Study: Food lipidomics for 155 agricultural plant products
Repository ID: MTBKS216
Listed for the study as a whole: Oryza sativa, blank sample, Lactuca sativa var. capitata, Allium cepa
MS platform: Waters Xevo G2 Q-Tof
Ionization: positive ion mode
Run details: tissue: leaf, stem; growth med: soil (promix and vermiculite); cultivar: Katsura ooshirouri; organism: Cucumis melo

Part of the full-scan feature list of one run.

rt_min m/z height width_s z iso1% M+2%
3.63 778.5344 9.2e5 8 1 47 -
3.63 736.4884 8.3e4 6 - - -
3.63 930.6123 6.4e4 6 - - -
3.63 1557.0728 8.4e3 6 - - -
3.66 728.5192 2.3e4 11 1 40 -
3.66 574.4889 1.1e4 18 - - -
3.66 1487.0122 5.9e3 6 - - -
3.66 1489.0216 3.8e3 10 1 49 -
3.66 848.5563 3.4e3 11 1 53 -
3.70 766.5407 3.5e4 9 1 52 -
3.70 726.5030 2.5e4 11 1 42 -
3.70 568.4243 2.4e4 7 - - -
3.70 597.4890 3.8e3 13 - - -
3.73 956.6263 7.7e4 7 1 58 19
3.73 551.4223 5.6e4 9 1 47 9
3.73 762.5244 4.9e4 13 1 46 -
3.73 754.5350 4.9e4 7 1 47 -
3.73 745.4984 2.4e4 11 1 45 -
3.73 790.5406 4.0e3 15 - - -
3.73 424.7902 2.4e3 9 - - -
3.77 696.5383 5.3e4 7 - - -
3.77 597.4678 2.4e3 13 - - -
3.81 792.5583 2.9e6 13 1 51 14
3.81 615.4861 3.1e4 13 - - -
3.81 812.5533 2.7e4 11 - - -
3.81 833.5849 2.0e4 7 1 57 18
3.81 595.4698 1.7e4 11 - - -
3.81 776.5342 1.6e4 7 1 35 -
3.81 757.5215 1.3e4 7 1 43 -
3.81 1556.0827 8.7e3 7 - - -
3.81 337.2716 6.2e3 11 - - -
3.81 1515.0373 5.8e3 11 - - -
3.84 780.5500 4.5e5 11 1 48 -
3.84 702.5050 3.8e4 11 1 41 -
3.84 1465.0249 1.9e4 6 - - -
3.84 862.5670 1.6e4 7 1 39 -
3.84 742.5377 1.3e4 15 1 47 -
3.84 783.5594 1.2e4 13 - - -
3.84 1467.0368 8.7e3 6 1 47 -
3.84 1478.0391 8.1e3 11 - - -
3.84 685.4747 6.8e3 6 1 44 -
3.88 932.6281 7.3e5 9 - - -
3.88 549.4862 7.2e4 13 - - -
3.88 721.4995 3.9e4 11 1 42 -
3.88 429.3715 3.0e4 9 - - -
3.88 935.6376 2.7e4 11 - - -
3.88 730.5338 1.2e4 9 - - -
3.88 313.2727 2.8e3 6 - - -
3.88 762.5447 1.7e3 8 - - -
3.92 768.5591 1.1e5 6 1 50 -
3.92 958.6429 8.5e4 6 - - -
3.92 806.5692 1.1e4 13 1 57 -
3.92 1441.0264 6.0e3 6 - - -
3.92 1527.0692 2.1e3 6 - - -
3.92 1494.0268 2.0e3 15 - - -
3.95 756.5501 2.1e6 9 1 46 11
3.95 1512.0946 7.5e4 7 1 90 -
3.95 764.5397 5.4e4 6 1 43 13
3.95 575.5009 4.1e4 9 1 42 -
3.95 723.5130 3.0e4 7 1 44 -
3.95 747.5135 2.9e4 9 1 42 -
3.95 1479.0605 2.8e4 11 - - -
3.95 552.5043 2.5e4 7 - - -
3.95 1503.0608 2.5e4 6 - - -
3.95 1505.0699 1.2e4 11 - - -
3.95 1515.1052 1.1e4 13 - - -
3.95 1481.0720 1.1e4 13 1 34 -
3.95 1537.0887 3.0e3 13 - - -
3.95 909.6364 2.9e3 15 - - -
3.95 184.0716 1.6e3 9 - - -
3.95 551.4117 1.6e3 15 - - -
3.99 714.5034 5.4e5 7 1 44 12
3.99 794.5739 2.5e5 7 1 51 17
3.99 1470.0518 5.8e4 9 1 87 -
3.99 1428.0050 5.2e4 7 1 85 -
3.99 615.4960 2.8e4 11 1 39 -
3.99 1491.0482 1.5e4 7 1 92 -
3.99 1538.1138 1.3e4 15 1 97 46
3.99 1533.0918 6.7e3 7 1 99 -
3.99 814.6046 4.2e3 17 1 57 -
3.99 1494.0567 4.0e3 15 1 25 -
3.99 1461.0181 3.5e3 15 - - -
3.99 777.5451 3.1e3 11 - - -
4.03 782.5661 5.1e5 11 1 47 14
4.03 740.5217 7.5e4 11 - - -
4.03 577.5159 3.6e4 9 1 35 -
4.03 704.5199 3.0e4 9 1 38 -
4.03 749.5329 2.0e4 7 1 44 -
4.03 767.5604 1.8e4 18 - - -
4.03 1496.0678 1.4e4 9 - - -
4.03 1443.0404 1.1e4 11 - - -
4.03 744.5520 1.1e4 9 1 51 -
4.03 742.5299 1.0e4 7 - - -
4.03 1498.0759 7.9e3 9 1 31 -
4.03 1454.0243 7.4e3 11 - - -
4.03 946.6463 7.2e3 11 - - -
4.03 1445.0531 5.1e3 15 - - -
4.03 1564.1242 3.5e3 7 - - -
4.03 1531.0851 2.9e3 17 - - -
4.06 934.6450 5.4e4 6 - - -
4.06 1522.0913 1.5e3 15 - - -
4.10 732.5519 4.4e4 8 1 44 10
4.10 322.2678 3.0e3 18 - - -
4.10 688.4932 1.5e3 17 1 58 -
4.13 808.5829 2.0e4 8 1 53 -
4.13 903.5604 1.6e3 13 1 38 -
4.17 770.5745 3.9e5 7 1 48 14
4.17 591.4962 5.4e4 7 - - -
4.17 1511.1105 1.0e4 7 1 41 -
4.17 730.5370 8.1e3 11 1 31 -
4.17 753.5491 5.8e3 9 - - -
4.17 313.2738 5.6e3 9 - - -
4.17 335.2599 5.1e3 10 - - -
4.17 1515.1216 4.4e3 17 - - -
4.17 728.5134 2.6e3 9 - - -
4.20 758.5660 1.3e6 9 1 45 12
4.20 716.5195 3.8e5 7 1 44 13
4.20 1474.0824 4.3e4 9 1 80 38
4.20 1516.1307 2.8e4 9 1 98 48
4.20 1469.0629 9.7e3 7 - - -
4.20 750.5342 7.8e3 17 - - -
4.20 1466.0420 6.9e3 9 1 34 -
4.20 1507.1005 5.9e3 9 1 98 49
4.20 758.8704 5.2e3 11 - - -
4.20 1473.0735 3.5e3 13 - - -
4.20 919.5424 1.6e3 17 - - -
4.24 796.5897 1.5e5 13 1 52 15
4.24 960.6589 5.9e4 9 1 56 16
4.24 577.5173 2.8e4 9 1 44 -
4.24 910.6442 2.1e4 11 1 44 -
4.24 951.5826 1.3e4 9 1 51 -
4.24 618.5166 6.9e3 7 - - -
4.24 1495.0755 6.4e3 11 - - -
4.24 1537.1229 3.5e3 11 - - -
4.28 746.5666 9.0e3 15 1 49 -
4.28 706.5378 7.8e3 11 1 29 -
4.28 1500.0867 2.4e3 11 1 99 43
4.28 1447.0640 2.3e3 7 1 54 -
4.31 630.5071 1.2e5 6 1 45 -
4.31 579.5324 4.1e4 11 1 36 -
4.31 751.5442 1.9e4 11 - - -
4.31 936.6589 1.6e4 6 - - -
4.31 562.4924 1.5e4 6 - - -
4.31 613.4798 9.2e3 8 - - -
4.31 335.2565 2.7e3 15 - - -
4.31 923.5092 2.0e3 19 1 80 -
4.38 784.5804 5.1e5 10 1 48 14
4.38 430.3783 1.1e5 8 1 38 -
4.38 742.5345 5.7e4 8 1 44 11
4.38 429.3714 4.4e4 8 - - -
4.38 1568.1516 6.8e3 6 1 102 38
4.38 842.6337 6.7e3 8 1 45 -
4.38 551.4218 2.7e3 15 - - -
4.42 772.5862 4.7e4 9 1 49 -
4.42 734.5643 2.7e4 13 1 42 -
4.42 810.5984 1.5e4 11 1 51 20
4.42 925.5286 3.0e3 11 - - -
4.42 730.5330 2.8e3 9 - - -
4.45 962.6731 1.2e4 7 - - -
4.45 606.5034 2.7e3 17 - - -
4.49 907.5197 5.4e5 8 1 73 39
4.49 760.5821 1.4e5 16 1 45 13
4.49 718.5375 1.2e4 10 - - -
4.49 905.5080 1.6e3 19 - - -
4.53 906.5125 9.1e3 10 - - -
4.53 921.4987 2.7e3 8 - - -
4.56 839.6368 2.9e3 8 - - -
4.56 896.6717 2.7e3 10 - - -
4.59 632.5234 7.5e4 12 1 44 -
4.59 798.6057 4.8e4 12 1 58 15
4.59 619.5295 6.3e3 6 1 49 -
4.59 615.4969 6.3e3 14 - - -
4.59 748.5975 4.0e3 14 - - -
4.59 674.5664 3.6e3 6 - - -
4.59 673.5541 1.9e3 9 - - -
4.62 744.5523 2.7e4 7 1 43 12
4.62 824.6197 2.4e3 10 1 47 -
4.62 786.5000 1.7e3 10 - - -
4.65 786.5985 2.3e5 11 1 51 15
4.65 597.4921 2.5e3 8 - - -
4.68 808.5779 2.1e3 6 - - -
4.70 537.5337 9.8e3 5 1 37 -
4.70 774.6022 6.0e3 11 - - -
4.74 907.5198 9.9e4 7 1 75 44
4.74 569.4321 3.3e4 8 1 36 8
4.74 568.4256 1.9e4 10 - - -
4.74 776.6126 1.1e4 8 1 52 -
4.81 608.5231 2.6e5 11 1 40 10
4.81 591.4963 3.0e4 11 1 42 -
4.81 650.5682 1.1e4 8 1 36 -
4.81 770.5710 8.8e3 8 1 21 -
4.81 649.5525 6.3e3 6 - - -
4.81 800.6221 6.2e3 12 1 45 -
4.81 622.5396 5.5e3 8 - - -
4.84 816.6553 2.0e4 6 1 50 -
4.84 510.4856 1.5e4 7 - - -
4.84 313.2746 3.6e3 11 - - -
4.88 634.5384 4.4e4 8 1 48 18
4.88 812.6127 1.8e4 12 1 48 18
4.88 573.4854 1.1e4 10 1 48 10
